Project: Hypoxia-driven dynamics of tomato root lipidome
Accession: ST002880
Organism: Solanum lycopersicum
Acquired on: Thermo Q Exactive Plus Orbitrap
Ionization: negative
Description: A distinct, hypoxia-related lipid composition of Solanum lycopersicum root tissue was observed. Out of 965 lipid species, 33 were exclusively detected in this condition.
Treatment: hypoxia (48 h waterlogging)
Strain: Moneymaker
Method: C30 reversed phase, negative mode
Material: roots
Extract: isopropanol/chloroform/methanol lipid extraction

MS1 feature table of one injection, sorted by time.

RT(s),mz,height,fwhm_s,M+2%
72,307.192,2.4e5,14,-
72,399.202,2.3e5,14,-
72,357.228,2.2e5,10,-
72,293.338,2.0e5,10,-
72,533.315,1.9e5,8,-
72,341.161,1.8e5,22,-
72,197.986,1.6e5,8,-
72,305.176,1.2e5,11,-
72,395.243,1.2e5,8,-
72,118.945,8.9e4,6,-
72,341.233,8.4e4,19,-
72,428.070,8.1e4,11,-
74,122.897,4.7e5,10,-
74,194.082,4.1e5,10,-
74,170.832,3.8e5,10,-
74,313.239,3.4e5,11,-
74,135.894,2.8e5,14,-
74,296.032,2.8e5,10,-
74,225.149,2.7e5,11,-
74,382.239,2.6e5,6,-
74,271.191,2.2e5,10,-
74,234.819,2.2e5,5,-
74,172.829,1.8e5,10,-
74,215.165,1.6e5,27,-
74,339.233,1.6e5,19,-
74,154.062,1.5e5,6,-
74,552.076,1.4e5,10,-
74,295.191,1.1e5,14,-
74,137.891,1.1e5,13,-
76,447.275,3.5e5,8,-
76,168.835,2.0e5,13,-
76,132.899,1.2e5,21,-
76,398.199,1.0e5,5,-
76,193.034,9.5e4,79,-
76,243.033,8.8e4,11,-
76,163.839,7.9e4,11,-
77,359.223,3.8e5,14,-
77,278.025,3.2e5,14,-
77,215.084,2.2e5,8,-
77,405.276,5.2e4,24,-
79,279.033,7.8e4,13,-
79,277.875,7.5e4,24,-
79,217.081,6.8e4,10,-
79,180.114,6.0e4,11,-
80,179.099,1.9e5,14,-
80,411.148,8.3e4,14,-
80,455.133,6.0e4,16,-
80,183.066,5.5e4,10,-
80,456.146,5.4e4,14,-
82,112.980,1.1e5,19,-
84,293.101,1.5e5,14,-
84,179.183,1.0e5,13,-
84,539.110,7.7e4,21,-
84,352.993,7.7e4,16,-
84,789.382,6.4e4,18,-
84,262.030,6.1e4,10,-
85,661.323,3.7e5,14,-
85,349.994,5.7e4,13,-
87,157.122,8.3e4,18,-
88,265.163,3.7e5,8,-
88,265.285,1.7e5,21,-
88,275.169,1.0e5,8,-
88,241.181,6.8e4,30,-
88,299.776,5.1e4,22,-
90,365.073,4.9e5,10,-
90,302.046,4.5e5,16,-
90,355.213,2.7e5,29,-
90,239.067,1.7e5,22,-
90,115.961,1.2e5,30,-
90,409.132,1.1e5,24,-
90,215.845,1.1e5,91,-
90,552.175,9.4e4,22,-
90,144.915,8.8e4,11,-
90,253.181,8.2e4,11,-
90,268.156,6.8e4,11,-
90,415.075,6.4e4,10,-
90,301.075,5.1e4,14,-
91,265.290,2.1e5,8,-
91,115.915,1.3e5,11,-
91,258.057,9.1e4,14,-
91,539.313,8.5e4,16,-
91,325.059,7.9e4,11,-
91,335.150,6.0e4,21,-
93,454.130,1.4e5,22,-
93,754.402,9.7e4,19,-
93,286.051,9.3e4,13,-
93,313.202,5.3e4,22,-
95,112.998,6.3e4,35,-
95,396.088,5.5e4,24,-
96,173.925,3.3e5,18,-
96,197.807,9.5e4,14,-
96,163.896,9.0e4,27,-
96,431.167,7.2e4,14,-
96,319.817,5.2e4,13,-
98,540.118,1.8e5,13,-
98,267.197,7.2e4,22,-
100,481.202,9.8e4,37,-
100,556.175,8.3e4,26,-
100,112.003,6.9e4,8,-
100,325.238,6.7e4,38,-
101,430.164,3.7e5,14,-
101,147.920,3.1e5,251,-
101,317.133,2.5e5,19,-
101,206.972,2.1e5,164,-
101,277.145,1.4e5,22,-
101,118.931,1.3e5,110,-
101,178.977,1.2e5,26,-
101,158.968,1.1e5,40,-
101,432.161,1.1e5,11,-
101,159.938,1.1e5,26,-
101,214.859,8.5e4,21,-
101,183.897,8.2e4,13,-
101,207.175,6.8e4,18,-
103,271.064,2.7e5,18,-
103,297.171,2.1e5,24,-
103,316.062,1.7e5,18,-
103,217.853,1.5e5,96,-
103,229.181,1.2e5,27,-
103,116.923,1.1e5,18,-
103,198.921,8.2e4,83,-
103,154.973,6.8e4,54,-
103,107.925,5.4e4,18,-
103,188.887,5.2e4,14,-
104,160.934,4.4e5,85,-
104,562.315,4.1e5,19,-
104,351.091,3.5e5,21,-
104,315.254,1.6e5,26,-
104,316.965,7.2e4,21,-
106,351.221,2.7e5,11,-
106,115.878,1.8e5,32,-
106,128.927,1.6e5,99,-
106,196.921,1.6e5,214,-
106,115.915,1.6e5,19,-
106,279.164,1.5e5,27,-
106,303.154,1.4e5,19,-
106,144.916,1.3e5,24,-
106,112.981,9.5e4,67,-
106,116.886,6.5e4,35,-
106,116.921,5.7e4,38,-
108,235.926,2.7e5,461,-
108,148.918,2.2e5,378,-
108,397.226,1.7e5,32,-
108,182.988,1.2e5,180,-
108,249.978,1.1e5,38,-
108,116.968,8.3e4,35,-
109,100.924,4.5e5,48,-
109,160.917,2.3e5,27,-
109,115.924,2.1e5,32,-
109,115.959,1.7e5,32,-
109,112.988,1.2e5,53,-
109,159.039,1.2e5,22,-
109,415.318,1.0e5,19,-
109,116.931,9.6e4,34,-
109,413.050,5.8e4,18,-
109,362.876,5.8e4,66,-
109,161.934,5.6e4,45,-
109,132.971,5.1e4,69,-
111,130.928,4.5e5,37,-
111,291.200,3.9e5,21,28
111,295.228,3.8e5,26,-
111,131.914,3.3e5,530,-
111,474.263,3.0e5,22,-
111,249.149,1.6e5,14,-
111,101.923,1.4e5,46,-
111,144.959,1.0e5,27,-
111,228.994,8.4e4,113,-
111,380.093,5.6e4,19,-
111,292.164,5.4e4,27,-
112,115.915,1.8e5,46,-
112,314.968,1.3e5,22,-
112,293.157,5.4e4,10,-
114,413.190,8.4e4,13,-
114,442.108,7.2e4,14,-
114,311.133,5.8e4,21,-
114,167.974,5.5e4,64,-
114,183.011,5.4e4,11,-
116,291.160,3.0e5,27,-
116,360.974,2.4e5,24,35
116,102.931,2.0e5,45,-
116,312.971,1.6e5,22,-
116,293.342,8.6e4,14,-
116,352.093,8.2e4,18,-
116,327.180,6.6e4,19,-
116,595.289,6.3e4,24,-
117,358.976,2.7e5,24,-
117,117.924,2.4e5,197,-
117,115.879,1.7e5,22,-
117,158.982,1.3e5,11,-
117,151.988,1.1e5,216,-
117,158.910,1.1e5,16,-
117,144.865,1.1e5,50,-
117,346.145,9.7e4,8,-
117,116.886,8.1e4,46,-
117,132.927,7.6e4,35,-
117,132.872,5.2e4,69,-
119,472.270,1.3e5,29,-
119,134.926,1.0e5,83,-
120,299.150,1.7e5,21,-
120,115.924,1.7e5,11,-
120,116.931,8.7e4,102,-
120,305.897,6.6e4,33,-
120,158.990,5.2e4,38,-
122,293.870,1.3e5,65,-
122,179.891,1.0e5,77,-
122,187.926,8.0e4,138,-
122,130.050,5.7e4,136,-
122,112.998,5.5e4,11,-
124,190.928,1.4e5,121,-
125,228.853,8.1e4,91,-
127,373.169,9.8e4,22,-
127,201.849,5.7e4,22,-
128,101.923,1.5e5,187,-
128,418.876,9.0e4,65,-
128,362.068,6.3e4,19,-
128,299.223,5.8e4,38,-
130,115.925,6.6e4,16,-
133,293.212,3.8e5,27,-
133,426.265,1.8e5,29,-
133,197.856,1.1e5,32,-
133,465.258,8.4e4,27,-
133,297.244,8.0e4,35,-
133,193.931,7.7e4,61,-
133,351.185,7.2e4,11,-
133,438.135,6.7e4,22,-
133,129.935,6.6e4,64,-
133,538.315,6.6e4,30,-
133,452.279,6.6e4,14,-
133,293.165,5.9e4,8,-
133,723.381,5.2e4,19,-
135,393.105,1.8e5,13,-
135,305.216,1.7e5,37,-
135,293.162,1.4e5,13,-
135,144.916,1.1e5,38,-
135,317.169,1.1e5,21,-
135,299.776,7.0e4,24,-
135,293.339,6.9e4,14,-
135,293.014,6.8e4,16,-
135,393.138,6.4e4,22,-
135,202.857,6.3e4,19,-
135,143.936,5.8e4,51,-
135,341.143,5.5e4,21,-
135,401.881,5.1e4,38,-
136,130.928,3.6e5,18,-
136,526.315,2.0e5,26,-
136,287.904,1.0e5,69,-
136,441.110,6.2e4,14,-
136,150.933,5.6e4,37,-
138,100.925,4.9e5,21,-
138,115.915,1.4e5,29,-
138,433.181,1.1e5,29,-
138,146.930,8.7e4,164,-
138,441.253,8.0e4,21,-
138,158.968,6.7e4,40,-
139,294.215,7.4e4,27,-
139,441.156,7.0e4,21,-
139,295.137,6.8e4,22,-
141,116.968,6.7e4,45,-
143,438.263,1.9e5,26,-
144,144.867,9.0e4,8,-
144,116.887,5.4e4,8,-
146,250.145,3.3e5,24,-
146,163.896,1.4e5,70,-
146,148.938,1.1e5,359,-
146,197.807,1.0e5,11,-
146,195.810,8.5e4,14,-
146,168.835,8.2e4,8,-
146,319.817,6.7e4,26,-
147,566.337,8.7e4,29,-
147,666.060,6.8e4,27,-
147,388.271,6.6e4,24,-
149,571.289,2.8e5,21,-
149,257.908,2.1e5,73,-
149,144.917,1.1e5,24,-
151,190.920,1.4e5,151,-
154,115.924,1.5e5,93,-
154,116.924,1.0e5,18,-
154,144.928,1.0e5,59,-
154,219.175,5.7e4,11,-
155,383.187,4.1e5,29,-
155,497.179,8.5e4,29,-
155,112.998,6.6e4,48,-
157,269.212,1.0e5,54,-
157,144.916,1.0e5,61,-
157,301.904,8.5e4,78,-
159,294.179,1.5e5,73,-
162,130.928,3.5e5,16,-
162,115.916,1.3e5,26,-
162,406.203,5.1e4,13,-
163,100.925,4.5e5,50,-
163,353.212,2.0e5,27,-
163,344.093,1.5e5,21,-
163,115.879,1.4e5,11,-
163,469.286,8.8e4,27,-
163,112.988,8.6e4,59,-
163,158.982,6.0e4,6,-
163,415.881,5.3e4,21,-
165,433.236,1.2e5,49,-
167,319.231,8.1e4,18,-
167,505.302,5.9e4,24,-
170,483.273,1.8e5,34,-
170,213.918,1.0e5,70,-
170,193.931,8.2e4,61,-
171,337.206,2.1e5,16,-
171,443.349,6.9e4,21,-
173,115.960,1.3e5,34,-
173,116.969,6.2e4,32,-
173,480.273,6.0e4,18,-
175,130.928,4.2e5,24,-
175,299.096,1.4e5,19,-
175,144.867,8.5e4,18,-
175,112.981,8.5e4,53,-
176,174.925,7.8e4,73,-
176,401.200,5.2e4,26,-
178,585.305,9.1e4,14,-
181,112.946,8.3e4,16,-
181,158.982,5.7e4,35,-
183,480.309,5.3e4,26,-
184,699.381,9.5e4,29,-
184,241.913,8.3e4,48,-
184,331.829,5.3e4,38,-
186,116.924,1.1e5,48,-
186,332.827,7.6e4,51,-
187,566.346,1.6e5,27,-
187,115.959,1.3e5,38,-
187,513.332,1.1e5,10,-
187,165.894,6.3e4,34,-
189,111.007,6.2e4,130,-
189,342.265,5.5e4,10,-
191,157.900,7.1e4,146,-
192,158.968,7.5e4,48,-
194,113.023,1.6e5,34,-
194,115.960,1.3e5,16,-
194,144.979,8.6e4,19,-
194,428.130,8.2e4,19,-
195,399.127,1.6e5,18,-
195,381.232,1.1e5,14,-
195,257.212,9.3e4,37,-
197,114.933,5.0e5,6,-
197,115.915,1.5e5,38,-
199,299.202,1.5e5,18,-
199,432.297,9.7e4,21,-
199,345.207,8.7e4,16,-
199,609.272,6.3e4,11,-
199,113.059,5.3e4,21,-
200,112.988,1.1e5,24,-
202,572.384,2.0e5,26,-
202,400.132,5.4e4,14,-
203,444.125,4.1e5,18,8
203,473.283,1.7e5,27,-
203,497.289,9.2e4,13,-
203,112.998,6.6e4,38,-
205,144.928,9.0e4,45,-
210,484.332,4.1e5,22,-
210,101.940,2.3e5,175,-
210,115.879,1.5e5,84,-
210,478.294,1.3e5,29,-
210,219.282,8.8e4,18,-
210,425.258,7.4e4,27,-
210,634.267,5.1e4,17,-
211,130.928,3.5e5,32,-
211,295.228,2.6e5,29,-
211,219.189,6.6e4,13,-
211,193.931,6.0e4,17,-
211,558.362,5.5e4,33,-
213,200.851,2.1e5,52,-
213,115.915,1.4e5,24,-
213,144.916,1.1e5,24,-
213,368.281,8.2e4,22,-
214,304.898,1.8e5,161,-
214,219.278,9.8e4,13,-
214,219.184,6.9e4,16,-
214,206.883,5.4e4,90,-
216,241.913,7.8e4,33,-
218,524.299,1.1e5,14,-
219,219.164,1.9e5,14,-
221,156.894,7.0e4,126,-
222,100.925,4.4e5,40,-
222,257.908,2.5e5,38,-
222,213.918,1.4e5,33,-
222,144.980,8.2e4,14,-
222,116.969,6.4e4,21,-
222,580.362,5.5e4,14,-
222,132.927,5.4e4,68,-
224,115.915,1.5e5,25,-
224,210.916,1.0e5,44,-
224,718.430,7.0e4,36,-
224,201.849,6.5e4,41,-
224,305.897,5.2e4,36,-
226,115.924,1.3e5,11,-
226,116.886,7.2e4,60,-
226,214.909,5.8e4,47,-
227,163.896,1.5e5,36,-
227,293.870,1.4e5,38,49
227,179.891,1.2e5,39,-
227,116.034,9.7e4,258,-
227,277.875,9.6e4,29,-
227,321.814,8.7e4,10,-
227,319.817,7.6e4,8,-
227,112.998,6.8e4,19,-
227,371.886,6.5e4,28,-
